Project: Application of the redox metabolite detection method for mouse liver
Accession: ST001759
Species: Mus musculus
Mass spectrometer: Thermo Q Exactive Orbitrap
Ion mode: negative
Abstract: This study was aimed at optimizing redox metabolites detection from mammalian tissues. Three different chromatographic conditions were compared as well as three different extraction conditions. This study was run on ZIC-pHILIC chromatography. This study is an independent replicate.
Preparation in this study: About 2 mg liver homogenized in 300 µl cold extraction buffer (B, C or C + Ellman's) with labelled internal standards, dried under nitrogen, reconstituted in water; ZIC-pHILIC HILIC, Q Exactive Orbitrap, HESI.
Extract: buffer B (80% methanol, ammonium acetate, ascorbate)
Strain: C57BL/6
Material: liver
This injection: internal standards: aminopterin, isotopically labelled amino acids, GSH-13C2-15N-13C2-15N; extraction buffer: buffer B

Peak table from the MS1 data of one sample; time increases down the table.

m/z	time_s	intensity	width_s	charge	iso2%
96.286	112	4.9e4	16	-	-
721.483	112	4.3e4	21	-	-
93.619	112	4.1e4	22	-	-
719.469	112	3.9e4	10	-	-
377.198	112	3.7e4	9	-	-
94.993	112	2.7e4	10	-	-
96.398	112	2.6e4	10	-	-
115.004	112	2.5e4	6	-	-
199.062	112	2.4e4	9	-	-
415.250	112	2.2e4	12	-	-
233.191	112	2.1e4	7	-	-
321.220	112	2.0e4	7	-	-
301.218	113	8.0e4	9	-	-
419.257	113	2.1e4	7	-	-
130.931	113	1.5e5	64	-	-
132.930	113	7.5e4	52	-	-
695.470	113	6.3e4	21	1	-
313.079	113	6.0e4	15	-	-
145.124	113	4.3e4	122	-	-
248.080	113	2.9e4	7	-	-
255.247	113	2.7e4	7	-	-
280.953	113	2.6e4	5	-	-
213.078	113	2.4e4	6	-	-
690.404	113	2.3e4	6	-	-
507.273	113	2.1e4	6	-	-
252.073	113	2.1e4	4	-	-
257.240	114	5.2e4	21	-	-
277.217	115	1.1e5	10	1	-
90.954	115	1.0e5	24	-	-
794.560	115	1.0e5	45	-	-
741.529	115	7.6e4	19	-	-
699.501	115	7.1e4	22	1	-
225.186	115	6.9e4	30	-	-
742.542	115	5.8e4	28	1	-
896.602	115	5.5e4	30	-	-
91.065	115	5.0e4	25	-	-
832.575	115	4.0e4	24	-	-
91.064	115	3.9e4	24	-	-
283.256	115	3.9e4	33	-	-
153.031	115	3.8e4	6	-	-
